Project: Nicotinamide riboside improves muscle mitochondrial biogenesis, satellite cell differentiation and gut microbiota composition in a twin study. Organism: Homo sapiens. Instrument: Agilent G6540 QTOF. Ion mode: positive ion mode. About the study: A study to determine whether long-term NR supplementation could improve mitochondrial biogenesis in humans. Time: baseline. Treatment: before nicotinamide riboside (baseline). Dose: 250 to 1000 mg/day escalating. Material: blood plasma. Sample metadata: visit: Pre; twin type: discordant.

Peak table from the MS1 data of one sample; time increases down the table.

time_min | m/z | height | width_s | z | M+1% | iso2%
4.71 | 531.384 | 5.1e2 | 4 | - | - | -
4.71 | 668.865 | 4.6e2 | 4 | - | - | -
4.71 | 65.769 | 4.3e2 | 6 | - | - | -
4.72 | 304.102 | 1.2e3 | 4 | - | - | -
4.72 | 940.815 | 1.1e3 | 9 | - | - | -
4.72 | 251.138 | 4.0e2 | 7 | - | - | -
4.73 | 65.019 | 1.1e3 | 7 | - | - | -
4.73 | 804.841 | 1.0e3 | 9 | - | - | -
4.73 | 1587.698 | 7.1e2 | 9 | - | - | -
4.73 | 429.316 | 6.7e2 | 5 | - | - | -
4.73 | 1077.295 | 5.5e2 | 8 | - | - | -
4.73 | 840.841 | 5.2e2 | 7 | - | - | -
4.73 | 488.361 | 4.8e2 | 6 | - | - | -
4.73 | 941.314 | 4.4e2 | 9 | - | - | -
4.75 | 1348.746 | 1.1e3 | 6 | - | - | -
4.75 | 443.333 | 1.0e3 | 11 | - | - | -
4.75 | 413.323 | 9.7e2 | 8 | - | - | -
4.75 | 355.281 | 9.4e2 | 10 | - | - | -
4.75 | 1451.724 | 7.0e2 | 9 | - | - | -
4.75 | 501.373 | 6.2e2 | 6 | - | - | -
4.75 | 1349.241 | 5.7e2 | 8 | - | - | -
4.75 | 1417.232 | 5.5e2 | 9 | - | - | -
4.75 | 160.968 | 5.2e2 | 5 | - | - | -
4.75 | 1043.299 | 4.1e2 | 8 | 2 | 187 | -
4.76 | 457.350 | 8.4e2 | 7 | - | - | -
4.76 | 1519.206 | 5.6e2 | 7 | - | - | -
4.76 | 1383.234 | 5.5e2 | 7 | - | - | -
4.76 | 908.827 | 5.1e2 | 10 | - | - | -
4.76 | 1485.214 | 4.9e2 | 7 | - | - | -
4.76 | 54.924 | 4.8e2 | 8 | - | - | -
4.76 | 77.072 | 4.6e2 | 6 | - | - | -
4.76 | 1248.758 | 4.3e2 | 9 | - | - | -
4.77 | 1111.285 | 7.8e2 | 7 | - | - | -
4.77 | 369.297 | 6.8e2 | 8 | - | - | -
4.77 | 975.313 | 6.0e2 | 9 | - | - | -
4.77 | 473.343 | 5.4e2 | 9 | - | - | -
4.77 | 65.605 | 5.3e2 | 7 | - | - | -
4.77 | 359.122 | 5.1e2 | 11 | - | - | -
4.77 | 839.334 | 4.3e2 | 9 | - | - | -
4.77 | 1213.764 | 4.0e2 | 8 | - | - | -
4.77 | 261.130 | 3.8e2 | 7 | - | - | -
4.78 | 140.068 | 2.0e3 | 10 | 1 | 15 | -
4.78 | 1008.805 | 1.4e3 | 10 | - | - | -
4.78 | 217.105 | 1.1e3 | 10 | - | - | -
4.78 | 1348.735 | 9.7e2 | 9 | - | - | -
4.78 | 1552.699 | 8.3e2 | 9 | 1 | 46 | -
4.78 | 1247.263 | 6.5e2 | 7 | 2 | 123 | -
4.78 | 1451.224 | 6.4e2 | 9 | - | - | -
4.78 | 1315.249 | 5.7e2 | 7 | 2 | 152 | -
4.78 | 1145.281 | 5.1e2 | 9 | - | - | -
4.78 | 1553.206 | 4.7e2 | 9 | - | - | -
4.78 | 1452.727 | 4.2e2 | 7 | - | - | -
4.79 | 1076.790 | 1.5e3 | 9 | - | - | -
4.79 | 1280.754 | 1.2e3 | 5 | - | - | -
4.79 | 872.832 | 1.2e3 | 7 | - | - | -
4.79 | 1484.714 | 9.8e2 | 9 | - | - | -
4.79 | 1416.728 | 9.7e2 | 9 | 1 | 42 | -
4.79 | 1519.712 | 7.2e2 | 11 | - | - | -
4.79 | 1281.253 | 6.2e2 | 8 | - | - | -
4.79 | 1179.273 | 5.5e2 | 9 | 2 | 182 | -
4.79 | 106.045 | 5.0e2 | 9 | - | - | -
4.79 | 1587.199 | 4.7e2 | 4 | - | - | -
4.79 | 360.325 | 4.4e2 | 6 | - | - | -
4.79 | 341.267 | 4.4e2 | 9 | - | - | -
4.79 | 873.335 | 4.3e2 | 8 | - | - | -
4.80 | 1586.694 | 2.2e3 | 9 | - | - | -
4.80 | 1212.764 | 1.2e3 | 9 | - | - | -
4.80 | 1213.267 | 7.4e2 | 9 | - | - | -
4.80 | 380.339 | 6.3e2 | 6 | - | - | -
4.81 | 173.079 | 1.7e3 | 16 | - | - | -
4.81 | 195.184 | 3.8e2 | 15 | - | - | -
4.82 | 198.126 | 1.3e3 | 4 | - | - | -
4.82 | 907.828 | 9.3e2 | 10 | - | - | -
4.82 | 227.173 | 6.2e2 | 9 | - | - | -
4.82 | 311.256 | 4.9e2 | 5 | - | - | -
4.82 | 1173.756 | 4.1e2 | 3 | - | - | -
4.82 | 429.318 | 4.0e2 | 9 | - | - | -
4.83 | 880.821 | 5.5e2 | 10 | - | - | -
4.83 | 1220.762 | 4.5e2 | 6 | - | - | -
4.84 | 142.098 | 9.5e2 | 3 | - | - | -
4.84 | 1372.703 | 6.8e2 | 4 | - | - | -
4.84 | 1236.729 | 6.3e2 | 7 | - | - | -
4.84 | 635.876 | 5.4e2 | 6 | - | - | -
4.84 | 744.845 | 4.6e2 | 7 | - | - | -
4.84 | 1440.689 | 4.2e2 | 6 | - | - | -
4.84 | 1034.767 | 4.2e2 | 4 | - | - | -
4.84 | 1304.712 | 4.2e2 | 10 | - | - | -
4.84 | 1084.783 | 4.1e2 | 5 | - | - | -
4.85 | 608.872 | 9.3e2 | 10 | - | - | -
4.85 | 1100.751 | 8.9e2 | 3 | - | - | -
4.85 | 125.032 | 8.8e2 | 6 | - | - | -
4.85 | 760.819 | 7.9e2 | 10 | - | - | -
4.85 | 377.325 | 7.7e2 | 29 | - | - | -
4.85 | 964.779 | 7.6e2 | 9 | - | - | -
4.85 | 1168.742 | 6.7e2 | 8 | - | - | -
4.85 | 255.097 | 6.5e2 | 2 | - | - | -
4.85 | 1016.803 | 5.5e2 | 5 | - | - | -
4.86 | 161.128 | 1.4e3 | 6 | - | - | -
4.86 | 828.807 | 8.8e2 | 11 | - | - | -
4.86 | 540.887 | 7.2e2 | 10 | - | - | -
